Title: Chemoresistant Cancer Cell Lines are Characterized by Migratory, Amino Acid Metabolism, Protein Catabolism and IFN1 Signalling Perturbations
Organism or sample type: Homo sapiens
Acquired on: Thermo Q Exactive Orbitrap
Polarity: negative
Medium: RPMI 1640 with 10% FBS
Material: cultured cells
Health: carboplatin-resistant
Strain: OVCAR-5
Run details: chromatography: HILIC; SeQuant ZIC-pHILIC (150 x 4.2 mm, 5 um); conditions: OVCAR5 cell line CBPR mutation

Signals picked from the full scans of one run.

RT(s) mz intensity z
872 386.0163 3.3e6 1
875 244.0588 9.4e6 1
876 195.0507 4.0e6 -
877 218.0349 9.6e6 -
877 168.0428 4.9e6 1
877 182.0585 3.0e6 1
877 220.0321 3.0e6 1
878 94.9248 1.6e7 -
879 197.8077 1.1e7 -
879 195.8107 9.8e6 -
879 199.8048 6.1e6 -
879 160.8418 6.1e6 -
879 162.8389 5.7e6 -
880 89.0242 1.3e7 -
883 92.9277 2.9e7 -
884 169.8339 2.7e6 -
885 96.9696 6.8e7 -
885 94.9248 2.4e7 -
886 89.0242 1.5e7 -
887 98.9666 2.7e7 -
890 268.8006 1.0e7 -
891 214.8838 9.5e6 -
892 92.9277 4.2e7 -
892 94.9248 3.0e7 -
892 89.0242 1.8e7 -
894 96.9218 5.7e6 -
896 152.8834 1.8e7 -
896 215.0325 9.5e7 1
896 145.0616 1.3e7 1
897 128.0351 5.7e6 1
897 341.9030 4.0e6 -
897 343.9000 3.6e6 -
897 203.0202 3.2e6 -
897 216.8807 3.1e6 -
897 261.9627 2.9e6 -
898 146.0457 1.2e8 1
898 174.0405 5.0e7 1
898 204.0042 2.5e7 1
898 225.9861 1.1e7 1
898 285.9416 4.1e6 -
898 208.0199 3.6e6 -
899 89.0242 2.2e7 -
899 168.0275 1.4e7 1
899 283.9446 6.0e6 -
900 92.9277 4.2e7 -
900 125.0009 4.1e6 -
901 150.8864 1.8e7 -
901 154.8805 5.9e6 -
903 210.8420 1.4e7 -
903 208.8449 1.1e7 -
903 197.8076 2.7e6 -
904 94.9248 3.3e7 -
905 266.8035 6.3e6 -
906 212.8868 1.0e7 -
907 308.7931 8.1e6 -
907 212.8391 7.0e6 -
907 310.7901 5.5e6 -
907 332.8456 4.0e6 -
908 92.9277 5.0e7 -
908 250.8345 2.6e7 -
908 252.8315 1.3e7 -
908 270.7976 6.4e6 -
908 334.8428 5.3e6 -
908 254.8286 3.2e6 -
908 336.8397 2.8e6 -
909 248.8374 2.1e7 -
910 306.7960 5.1e6 -
912 145.0504 3.1e7 -
912 89.0242 2.4e7 -
916 132.0300 1.3e7 -
916 189.9886 2.8e6 -
921 89.0242 2.1e7 -
924 92.9277 4.7e7 -
924 146.9829 2.8e6 -
925 192.8759 1.4e7 -
926 134.9173 1.2e7 -
926 96.9218 7.0e6 -
926 422.7702 5.6e6 -
926 462.7630 3.3e6 1
927 198.8920 3.4e7 -
927 316.8060 7.1e6 -
927 194.8729 4.8e6 -
927 202.8861 4.0e6 -
927 480.7287 3.4e6 1
928 92.9277 5.3e7 -
928 94.9248 3.8e7 -
928 256.8506 2.3e7 1
928 200.8891 2.2e7 -
928 132.9203 1.8e7 -
928 190.8789 1.5e7 -
928 260.8445 7.3e6 -
928 298.8400 5.7e6 -
928 314.8092 5.6e6 -
928 362.8147 5.1e6 -
928 364.8115 4.6e6 -
928 420.7734 3.9e6 1
929 402.8073 4.2e6 -
929 318.8031 3.9e6 -
930 142.9305 4.9e6 -
930 528.7344 3.8e6 -
931 89.0242 1.9e7 -
931 158.9440 1.1e7 -
931 296.8430 5.8e6 -
932 238.8846 1.9e7 -
932 140.9335 1.5e7 -
932 240.8816 1.3e7 -
932 470.7753 5.2e6 -
932 404.8040 4.3e6 1
932 468.7787 4.1e6 1
932 160.9411 4.0e6 -
933 304.8561 1.2e7 -
933 410.8202 9.3e6 1
933 306.8532 7.7e6 -
933 344.8485 7.5e6 -
933 450.8131 3.2e6 -
933 510.7679 2.7e6 1
934 180.9259 4.1e7 1
934 246.8976 3.0e7 1
934 118.9515 1.7e7 -
934 120.9486 5.6e6 -
934 516.7835 5.6e6 -
934 346.8456 5.1e6 -
934 330.8798 3.0e6 -
934 604.7811 2.9e6 -
934 518.7817 2.7e6 -
935 286.8901 2.3e7 1
935 352.8617 1.9e7 1
935 124.0071 1.1e7 -
935 392.8542 1.1e7 -
935 458.8258 9.8e6 1
935 564.7896 6.0e6 -
935 498.8178 4.9e6 -
935 394.8493 4.8e6 1
935 436.8443 4.7e6 -
935 414.8619 3.2e6 -
935 500.8151 3.0e6 -
936 343.8788 5.0e6 -
936 376.8646 4.7e6 -
936 652.7862 4.3e6 -
936 396.8601 3.0e6 -
938 123.9018 2.2e7 -
938 125.8996 1.3e7 -
938 127.8971 3.0e6 -
939 100.9854 6.5e7 -
939 546.8209 1.2e7 -
939 117.0191 8.9e6 -
939 176.8170 5.4e6 -
940 506.8311 3.6e7 1
940 440.8595 3.3e7 1
940 484.8494 2.5e7 -
940 590.8136 5.9e6 -
940 180.8127 4.6e6 -
940 537.8314 3.5e6 -
940 1036.6518 3.4e6 -
940 495.8407 2.9e6 -
941 178.8149 9.2e6 -
941 335.8990 4.0e6 -
941 295.4049 2.7e6 -
942 1014.6700 5.3e6 1
943 559.8130 9.5e6 -
943 348.3870 6.5e6 -
943 738.7580 4.7e6 -
944 802.7405 4.1e6 -
944 771.7408 3.5e6 -
944 610.8226 3.4e6 -
944 844.7239 2.9e6 -
944 694.8054 2.8e6 1
945 100.9854 6.8e7 1
945 718.7594 1.1e7 -
945 368.3829 4.9e6 -
945 515.8496 4.8e6 -
945 908.7061 4.6e6 -
945 228.9549 3.7e6 -
945 663.8052 3.0e6 -
945 402.8706 2.7e6 -
946 162.9598 8.8e7 -
946 144.9752 6.1e7 -
946 612.7953 3.9e7 -
946 665.7773 7.2e6 -
946 250.9394 4.0e6 -
947 294.9030 1.3e8 -
947 347.8853 6.8e7 -
947 184.9677 4.4e7 -
947 272.9214 2.3e7 -
947 140.9779 1.5e7 -
947 685.7763 6.2e6 -
947 145.9833 5.6e6 -
947 473.8589 5.0e6 1
947 736.7961 2.7e6 -
947 334.8956 1.0e8 -
947 367.8811 4.9e7 -
947 312.9138 3.7e7 -
947 356.9035 1.6e7 -
947 431.8674 7.8e6 -
947 568.8316 6.2e6 -
947 453.8492 5.3e6 -
947 420.8780 4.0e6 -
948 400.8670 1.4e8 1
948 824.7239 2.6e7 1
948 930.6883 1.1e7 -
